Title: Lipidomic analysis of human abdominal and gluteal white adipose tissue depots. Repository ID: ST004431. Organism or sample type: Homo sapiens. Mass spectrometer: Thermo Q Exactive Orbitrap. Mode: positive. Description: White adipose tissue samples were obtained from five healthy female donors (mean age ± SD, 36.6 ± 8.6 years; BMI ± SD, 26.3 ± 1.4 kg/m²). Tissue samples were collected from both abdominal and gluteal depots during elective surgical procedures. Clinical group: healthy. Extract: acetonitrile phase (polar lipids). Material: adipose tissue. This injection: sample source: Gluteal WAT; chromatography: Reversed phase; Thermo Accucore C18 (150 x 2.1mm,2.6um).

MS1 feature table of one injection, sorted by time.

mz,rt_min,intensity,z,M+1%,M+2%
317.3057,5.25,1.1e5,-,-,-
678.4730,5.25,9.2e4,-,-,-
784.5837,5.25,8.8e4,-,-,-
515.2110,5.25,8.3e4,-,-,-
421.3361,5.25,8.0e4,-,-,-
372.0669,5.25,5.9e4,-,-,-
395.3892,5.29,6.9e4,-,-,-
336.1293,5.29,6.4e4,-,-,-
270.2151,5.29,6.2e4,-,-,-
257.1374,5.29,6.0e4,-,-,-
326.2333,5.29,5.1e4,-,-,-
564.3976,5.34,5.9e5,-,-,-
515.3360,5.34,3.3e5,-,-,-
612.5059,5.34,2.9e5,-,-,-
759.5717,5.34,1.1e5,-,-,-
481.8749,5.38,3.0e5,2,64,-
546.4017,5.38,1.8e5,-,-,-
612.4807,5.38,1.4e5,-,-,-
518.4067,5.38,9.5e4,-,-,-
483.3453,5.42,3.6e5,-,-,-
568.4792,5.42,3.5e5,-,-,-
589.4034,5.42,1.2e5,-,-,-
497.4258,5.42,5.9e4,-,-,-
503.8883,5.47,4.9e5,1,29,-
610.4637,5.47,4.8e5,1,46,-
587.3878,5.47,4.6e5,-,-,-
432.2411,5.47,6.9e4,-,-,-
423.3284,5.51,4.0e5,-,-,-
524.4536,5.51,2.9e5,-,-,-
389.2548,5.51,2.0e5,-,-,-
482.4578,5.51,9.8e4,-,-,-
488.3597,5.51,9.1e4,-,-,-
1168.8540,5.51,9.0e4,-,-,-
778.5835,5.51,6.6e4,-,-,-
436.3121,5.51,5.7e4,-,-,-
950.6372,5.56,3.6e5,-,-,-
1124.8277,5.56,1.2e5,1,63,-
336.2612,5.56,1.2e5,-,-,-
473.3254,5.56,8.6e4,-,-,-
337.2357,5.56,6.0e4,-,-,-
422.3274,5.60,5.4e5,-,-,-
803.5451,5.60,4.8e5,1,60,-
504.3898,5.60,3.6e5,2,38,-
454.2937,5.60,3.5e5,1,30,-
450.3589,5.60,2.4e5,-,-,-
356.3533,5.60,1.4e5,-,-,-
1080.8006,5.60,1.3e5,1,68,-
480.3700,5.60,6.7e4,-,-,-
480.4273,5.64,3.4e5,-,-,-
1036.7744,5.64,2.0e5,1,55,-
306.2432,5.64,5.6e4,-,-,-
259.1546,5.69,5.5e5,1,16,21
357.1479,5.69,5.0e5,1,22,-
371.1635,5.69,4.3e5,-,-,-
840.6577,5.69,4.1e5,-,-,-
266.1734,5.69,3.6e5,-,-,-
343.1322,5.69,2.8e5,-,-,-
458.4218,5.69,2.4e5,-,-,-
425.1354,5.69,2.4e5,-,-,-
790.5599,5.69,2.2e5,-,-,-
385.1792,5.69,1.9e5,-,-,-
439.1515,5.69,1.5e5,-,-,-
310.3112,5.69,1.5e5,-,-,-
474.3802,5.69,1.4e5,-,-,-
427.2659,5.69,1.0e5,3,82,-
507.3678,5.69,1.0e5,-,-,-
493.1234,5.69,9.6e4,-,-,-
257.1002,5.69,9.0e4,-,-,-
817.5754,5.69,7.7e4,-,-,-
257.1908,5.69,7.1e4,-,-,-
478.8449,5.69,6.4e4,-,-,-
300.8960,5.73,2.9e5,-,-,-
992.7476,5.73,2.8e5,1,62,-
845.6135,5.73,2.8e5,-,-,-
294.9396,5.73,1.6e5,-,-,-
659.2890,5.73,1.3e5,-,-,-
504.8608,5.73,1.3e5,-,-,-
365.2783,5.73,1.1e5,-,-,-
272.9451,5.73,1.0e5,-,-,-
490.3759,5.73,9.8e4,-,-,-
405.3010,5.73,9.0e4,-,-,-
259.1331,5.73,8.5e4,-,-,-
443.8332,5.73,7.6e4,-,-,-
259.1910,5.78,4.4e5,-,-,-
436.4005,5.78,3.4e5,-,-,-
402.3586,5.82,3.6e5,-,-,-
948.7216,5.82,3.0e5,1,49,-
312.2537,5.82,9.2e4,-,-,-
446.8890,5.82,6.4e4,-,-,-
544.4231,5.82,6.2e4,-,-,-
477.3157,5.86,6.3e5,-,-,-
823.6051,5.86,4.7e5,-,-,-
510.3931,5.86,4.3e5,-,-,-
461.3646,5.86,4.2e5,2,66,-
412.3067,5.86,4.1e5,2,43,-
904.6952,5.86,3.8e5,1,42,-
521.3793,5.86,2.5e5,-,-,-
424.8980,5.86,1.8e5,-,-,-
519.3602,5.86,1.4e5,-,-,-
490.3465,5.86,1.0e5,-,-,-
414.8684,5.86,8.6e4,-,-,-
265.2169,5.86,7.6e4,-,-,-
640.3945,5.91,2.8e5,2,73,-
478.1794,5.91,2.4e5,1,38,-
829.6179,5.91,2.3e5,1,64,-
448.3358,5.91,1.7e5,-,-,-
482.2890,5.91,1.3e5,-,-,-
375.3477,5.91,1.2e5,-,-,-
561.3651,5.91,1.1e5,-,-,-
860.6688,5.95,4.6e5,1,50,16
298.3111,5.95,2.2e5,-,-,-
392.3742,5.95,2.2e5,-,-,-
435.3462,5.95,1.8e5,-,-,-
479.3738,5.95,1.7e5,-,-,-
484.3816,5.95,1.5e5,-,-,-
389.5892,5.95,1.1e5,-,-,-
572.8480,5.95,8.7e4,-,-,-
439.8173,5.95,6.9e4,-,-,-
397.3198,6.00,2.9e5,-,-,-
419.3326,6.00,2.9e5,2,62,-
824.6631,6.00,1.7e5,1,52,-
566.4128,6.00,1.4e5,-,-,-
427.2832,6.00,6.5e4,-,-,-
816.6425,6.04,4.6e5,1,42,14
485.3616,6.04,4.0e5,1,28,-
837.6586,6.04,1.2e5,-,-,-
391.8301,6.04,6.1e4,-,-,-
280.2359,6.04,4.8e4,-,-,-
336.3269,6.08,1.6e5,-,-,-
482.3784,6.08,7.4e4,-,-,-
478.3378,6.08,5.9e4,-,-,-
772.6163,6.13,4.2e5,1,51,-
395.2891,6.13,6.0e4,-,-,-
553.8968,6.17,1.0e5,2,69,-
538.1464,6.17,8.9e4,-,-,-
356.3895,6.17,5.5e4,-,-,-
497.4254,6.17,4.6e4,-,-,-
728.5899,6.22,4.1e5,1,44,-
481.2854,6.22,4.0e5,-,-,-
497.2595,6.22,1.4e5,-,-,-
301.2938,6.22,6.4e4,-,-,-
499.3057,6.26,9.1e4,-,-,-
454.4631,6.26,8.5e4,-,-,-
334.8764,6.26,6.3e4,-,-,-
341.2696,6.26,4.8e4,-,-,-
851.7920,6.26,4.7e4,-,-,-
707.5951,6.31,4.9e5,1,41,-
751.6213,6.31,4.5e5,1,46,-
437.4364,6.31,5.9e4,-,-,-
417.3474,6.31,5.6e4,-,-,-
476.3094,6.31,4.9e4,-,-,-
686.5220,6.35,5.0e5,-,-,-
684.5636,6.35,4.3e5,1,37,-
546.4381,6.35,5.5e4,-,-,-
252.2176,6.35,4.8e4,-,-,-
457.2727,6.40,4.7e5,1,31,-
860.5975,6.40,6.9e4,-,-,-
587.3883,6.40,5.6e4,-,-,-
709.8269,6.40,4.5e4,-,-,-
822.4838,6.44,6.4e5,-,-,-
801.5543,6.44,5.4e5,-,-,-
640.5372,6.44,3.8e5,1,42,-
324.3269,6.44,1.1e5,-,-,-
656.5109,6.44,5.7e4,-,-,-
411.1199,6.44,4.4e4,-,-,-
477.0978,6.44,4.3e4,-,-,-
432.3012,6.49,3.7e5,-,-,-
385.8738,6.49,1.0e5,-,-,-
661.4670,6.49,5.7e4,-,-,-
453.3442,6.49,4.5e4,-,-,-
386.4003,6.53,1.5e5,-,-,-
510.4898,6.53,9.0e4,-,-,-
495.8354,6.53,4.5e4,-,-,-
596.5112,6.58,4.5e5,1,30,-
774.5668,6.58,3.0e5,1,53,-
800.5820,6.58,1.7e5,-,-,-
359.2056,6.58,8.0e4,-,-,-
601.4417,6.58,5.4e4,-,-,-
304.8962,6.58,4.4e4,-,-,-
773.5492,6.62,1.6e5,-,-,-
376.2705,6.62,6.2e4,-,-,-
557.3469,6.62,6.2e4,-,-,-
796.5490,6.62,5.9e4,-,-,-
482.8572,6.62,4.8e4,-,-,-
415.1067,6.62,4.6e4,-,-,-
628.4997,6.62,4.6e4,-,-,-
358.1513,6.62,4.6e4,-,-,-
467.3512,6.67,2.2e5,-,-,-
384.3846,6.67,1.1e5,-,-,-
322.1863,6.67,6.6e4,-,-,-
579.4274,6.67,6.0e4,-,-,-
439.8729,6.67,4.7e4,-,-,-
490.4027,6.71,2.7e5,1,28,-
798.5662,6.71,1.4e5,-,-,-
495.8909,6.71,1.3e5,2,77,-
584.5260,6.71,5.5e4,-,-,-
342.3007,6.71,4.7e4,-,-,-
284.9108,6.71,4.3e4,-,-,-
552.4850,6.75,3.9e5,1,31,-
447.3844,6.75,2.8e5,-,-,-
